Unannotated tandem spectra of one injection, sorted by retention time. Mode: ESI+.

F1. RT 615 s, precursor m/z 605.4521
above 50% of base peak: 200.9518,603.4114,265.9620,603.4464,226.9454 | 10-50%: 447.2777,603.4769,227.1958,300.8963,129.9875,245.2235,571.4143,401.9339,171.0210,191.1085,321.2307,602.4639,362.9340,266.9645,158.9590,349.1901,307.2330,314.2811,184.0736,252.8645,419.3388,603.3250,298.9180

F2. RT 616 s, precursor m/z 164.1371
above 50% of base peak: 135.1039 | 10-50%: 134.0978,120.0794,148.1120,136.1049 | below 10%: 164.1397,121.0876,149.1186,118.0632,117.0641,150.1197,146.0941,106.0653,93.0672,108.0855,105.0470,107.0864,131.0705,94.0663,146.9252,152.8382

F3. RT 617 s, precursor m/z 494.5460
above 50% of base peak: 492.5499 | 10-50%: 226.9493,492.4954,293.2045,138.0674,290.8816,158.9617,205.0534,302.2112,385.1656,191.1453,320.1775,271.3050,407.1879,316.7963,317.0443,456.3115,490.8406,187.0376,361.1448,261.1514,150.1267,243.2809,487.7766,137.1336,291.8803,486.3535,131.0864

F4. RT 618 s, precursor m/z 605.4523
above 50% of base peak: 200.9523,129.9866,226.9514 | 10-50%: 265.9662,603.4909,207.1389,475.8767,120.9917,237.0385,419.3571,227.1984,277.2175,293.2520,294.2173,546.3431,307.9780,437.1938,515.3993,191.1122,266.9561,158.9606,293.2041,223.0523,437.3394,197.9668,273.2522,280.2677,305.1346

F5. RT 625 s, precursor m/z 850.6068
above 50% of base peak: 430.9144,226.9551,579.8605,779.5926,388.2494,362.9312,835.5286,733.4152,784.6016,503.3263,582.8693,584.4992,717.4580,770.8210,490.8581,559.8838,158.9628,451.2791,509.3091,820.2397,846.5632,377.3896,495.3038,488.8936,544.3727,783.5596,478.3504,512.9355

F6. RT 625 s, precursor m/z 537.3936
above 50% of base peak: 226.9526,200.9498,265.9640 | 10-50%: 234.8925,535.3484,468.3916,129.9891,271.9938,336.9359,377.2736,266.9611,535.6598,227.9596,447.9032,535.4579,193.0762,158.9606,242.9395,270.3126,332.0876,392.3226,535.4940,336.8409,283.1170,334.2526,535.4073,108.9458,288.2130

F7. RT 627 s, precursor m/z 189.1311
above 50% of base peak: 134.0940 | 10-50%: 149.1190,148.1118,189.1350,173.1083,142.9678,174.1126,159.0843,160.1075,175.1357,146.0972,133.0770,135.0979,163.1207 | below 10%: 100.9540,160.1277,134.1628

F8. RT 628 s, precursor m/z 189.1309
above 50% of base peak: 149.1159,134.0930 | 10-50%: 135.0949,174.1107,150.1165,159.0860,118.0352,171.1022,172.1033,175.1349,160.0914,148.1118 | below 10%: 108.9044,147.1035,136.0612,136.0984

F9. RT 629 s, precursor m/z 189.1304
above 50% of base peak: 134.0953,149.1171 | 10-50%: 135.0973,91.0576,148.1083,174.0685,189.1321,174.1078,159.0922,119.0655,146.0928,108.8992,161.1092,160.1105 | below 10%: 107.0710,168.0302,150.1204,158.0922,106.9043,143.0705,176.1356,149.1540

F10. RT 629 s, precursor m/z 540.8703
above 50% of base peak: 200.9483 | 10-50%: 404.9233,226.9486,158.9617,467.3466,197.9637,502.4962,503.4871,268.9410,233.1004,475.4301,267.9693,379.9229,458.9469,339.0185,401.9445,422.2031,336.9244,522.2444 | below 10%: 474.3155,338.9635,294.9766,430.9045,499.3738,202.0334,226.7513,539.2816,265.9576

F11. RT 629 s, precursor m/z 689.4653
above 50% of base peak: 226.9483 | 10-50%: 336.9257,494.5380,555.4347,686.4329,437.8728,609.4324,216.9234,620.3898,310.9091,306.2420,404.9015,621.0624,403.1224,566.8605,687.4827,474.3588,492.8577,341.2353,362.9126,452.8492,352.8882,610.3712,218.9058,349.1891,414.8867,194.1212,348.9695

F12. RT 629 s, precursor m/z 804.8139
above 50% of base peak: 226.9494 | 10-50%: 294.9390,566.8795,395.9026,80.9446,603.4609,362.9203,445.0818,500.8871,532.8519,347.2577,666.8162,367.1839,770.8672,713.3424,741.5914,498.8936,184.0729,359.2191,408.1848,431.9172,801.4074,150.1229,468.8959,598.8616,336.9293,393.2891,438.2061

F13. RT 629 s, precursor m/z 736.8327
above 50% of base peak: 226.9481,430.9106 | 10-50%: 733.5128,495.5682,362.9246,494.5580,463.2289,532.3531,423.2056,497.3657,575.4502,529.0384,734.3955,465.2142,702.8450,336.9293,291.2559,363.9077,704.3983,567.8797,603.1942,158.9642,330.9831,354.2649,195.1012,530.8677,532.8721,703.8649

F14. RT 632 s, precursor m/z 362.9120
above 50% of base peak: 158.9652 | 10-50%: 226.9517,211.0335,230.0598,90.9769,243.0492,233.1066,214.9983,229.0888,161.0280,102.9510,218.0439,227.0211,146.0923,284.2983,161.1948

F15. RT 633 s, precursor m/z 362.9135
above 50% of base peak: 158.9651 | 10-50%: 226.9514,343.1751,90.9793,242.0688,233.0692,361.2321,277.1384,346.2493

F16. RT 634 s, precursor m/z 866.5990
above 50% of base peak: 226.9504 | 10-50%: 722.4698,723.4681,253.0496,855.8372,638.4430,864.6259,405.9201,542.9440,592.8191,265.9574,505.1724,744.8755,446.9017,186.1244,620.4436,732.4568,847.4391,472.9043,502.8625,278.9669,430.9111,697.4816,757.0646,528.8878,599.4861,864.7916,760.8331

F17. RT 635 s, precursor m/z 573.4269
above 50% of base peak: 206.1155,447.3629,445.3664,571.5198,200.9602,571.4282,571.7227,371.1546,158.9630,473.4268,302.2455,162.9420,540.8630,317.2460,385.6574 | 10-50%: 403.3134,487.3718,373.9332,529.3722,443.2314,173.0787,178.1157,404.8936,448.3578,303.1596,511.4848,566.8887,226.9538

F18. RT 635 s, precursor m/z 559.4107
above 50% of base peak: 311.7157,158.9632,226.9521,195.0694,200.9567,319.2164,349.2995,557.4606,216.9228,230.9318,286.0511,310.2767,543.4394,423.2417,339.2410,503.4732,109.1057,322.2352,357.1917,139.0699,357.1278,493.3875,218.9134 | 10-50%: 298.8987,353.1037,515.4578,227.9504,366.8894

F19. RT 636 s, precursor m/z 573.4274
above 50% of base peak: 206.1158,445.3607,446.3570,447.3344,107.9818,200.9460 | 10-50%: 187.1080,571.4368,403.3810,289.1830,151.1474,515.4815,557.4537,150.1264,287.1289,568.1303,166.0969,438.2390,164.1100,489.2184,570.4142,161.0927,227.9502,231.1736,190.0926,231.1312,387.3512,499.3779

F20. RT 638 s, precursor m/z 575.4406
above 50% of base peak: 573.4518,206.1162,129.9891,431.3484 | 10-50%: 457.3543,371.1629,207.1165,445.3591,471.3907,485.3658,573.3738,389.2782,392.3233,461.3638,193.0820,555.4402,300.1084,504.3949,473.4497,517.3795,433.2380,175.9659,275.1906,503.3922,506.4530,137.0639,191.1071,238.1464

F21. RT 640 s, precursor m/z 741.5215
above 50% of base peak: 226.9525,200.9536,336.9290 | 10-50%: 362.9153,265.9601,158.9667,129.9830,373.2644,404.9139,266.9671,472.9210,605.2888,650.8580,469.9336,649.4929,268.9534,264.9312,306.0813,567.8898,495.5922,706.9637,739.5404,670.5059,319.2275,337.9379,506.8736,528.8740,206.1122

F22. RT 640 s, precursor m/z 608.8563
above 50% of base peak: 200.9526 | 10-50%: 336.9207,226.9485,404.9023,201.9687,362.9286,268.9272,130.9658,283.3115,339.8650,422.3298,591.6859,191.1041,574.4535,605.5287,121.1013,344.1749,486.3757,606.6556,606.4951,606.3126,108.9500,216.9165,129.9886,282.3075,563.2232,305.2045,487.3989

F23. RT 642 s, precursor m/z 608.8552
above 50% of base peak: 200.9540,336.9277 | 10-50%: 226.9505,184.0864,265.9637,268.9644,197.1134,198.9854,236.2041,606.4017,158.9702,379.9205,129.9866,342.8560,242.9408,435.3673,541.4359,301.2241,65.9577,218.9295,268.9318,354.9108,229.0408,201.9514,606.3694,335.2631,433.3681 | below 10%: 472.3305

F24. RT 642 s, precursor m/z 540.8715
above 50% of base peak: 200.9532 | 10-50%: 226.9509,263.2583,129.9883,132.9852,94.0687,337.0730,264.2586,158.9640,405.2727,538.5870,135.0035,202.0787,325.1590,395.2235,262.2532,140.9618,502.4989,280.2727,281.2734,349.1195,423.2075,374.2820,251.2574,156.9156,218.9236,310.9276,439.3253

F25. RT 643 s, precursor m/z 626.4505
above 50% of base peak: 558.4876 | 10-50%: 559.4886,226.9512,200.9521 | below 10%: 215.1115,560.4980,216.9242,201.0833,425.1241,147.9597,158.9646,468.3493,570.8488,354.8896,623.4732,561.4917,623.3849,517.0055,557.4564,559.5611,240.1284,483.3612,623.4300,350.7487,265.1647,559.3810,218.9239,271.9844

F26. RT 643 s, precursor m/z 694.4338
above 50% of base peak: 558.4871,559.4944 | 10-50%: 420.8877,560.4898,352.9004,226.9512 | below 10%: 691.5032,176.0089,558.5394,430.9315,436.1965,624.3317,582.5147,383.3442,158.9597,470.3498,524.3668,227.9419,690.7967,218.9286,307.1793,326.2856,200.9541,216.9252,660.8378,217.9345,494.5804,535.0114

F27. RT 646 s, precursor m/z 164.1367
above 50% of base peak: 135.1028,134.0968 | 10-50%: 148.1105,149.1164,120.0816,107.0742 | below 10%: 106.0681,136.1054,103.0554,106.0835,133.0880,77.8755,94.0738,122.0886,121.0886,147.0986,93.0728,150.1215,137.0564

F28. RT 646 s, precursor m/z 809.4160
above 50% of base peak: 226.9522,336.9209 | 10-50%: 158.9641,243.9377,641.8302,783.8703,292.0226,404.9292,472.8928,715.8745,265.9599,200.9542,242.9142,566.8693,184.0688,709.4884,515.8958,647.8694,469.9104,539.1005,739.3709,752.5302,277.1808,174.9346,362.9180,540.8795,553.2142,294.1452

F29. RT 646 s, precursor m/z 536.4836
above 50% of base peak: 262.2520 | 10-50%: 263.2562,280.2600,129.9890,94.0661,158.9596,264.2528,533.6066,197.9679,200.9506,97.0993,135.1156,127.1492,251.2621,501.4921 | below 10%: 245.2267,119.0815,256.2625,92.9883,198.9492,121.1032,193.1201,282.9793,309.0157,226.9540,473.3268,534.4578,134.9999

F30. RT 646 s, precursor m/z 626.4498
above 50% of base peak: 558.4844,226.9511 | 10-50%: 559.4926,216.9207,404.9013,623.3901,352.0459,268.9364,394.2875,271.9638,285.9230,352.9165,485.3481,298.9168,623.3553,218.9207,561.4757,481.2486,160.9715,285.0016,200.9512,291.1289,158.9628,373.2404,624.6254,336.9286,463.3864,379.9217

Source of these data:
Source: Acropora yongei
Acquired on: maXis
Preparation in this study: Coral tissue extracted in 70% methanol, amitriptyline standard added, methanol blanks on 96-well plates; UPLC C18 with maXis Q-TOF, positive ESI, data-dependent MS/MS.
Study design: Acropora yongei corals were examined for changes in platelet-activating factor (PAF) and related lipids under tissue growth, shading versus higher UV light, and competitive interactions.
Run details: material: coral tissue extract; method: C18 UPLC, positive ESI, maXis Q-TOF; extract: 70% methanol
Study: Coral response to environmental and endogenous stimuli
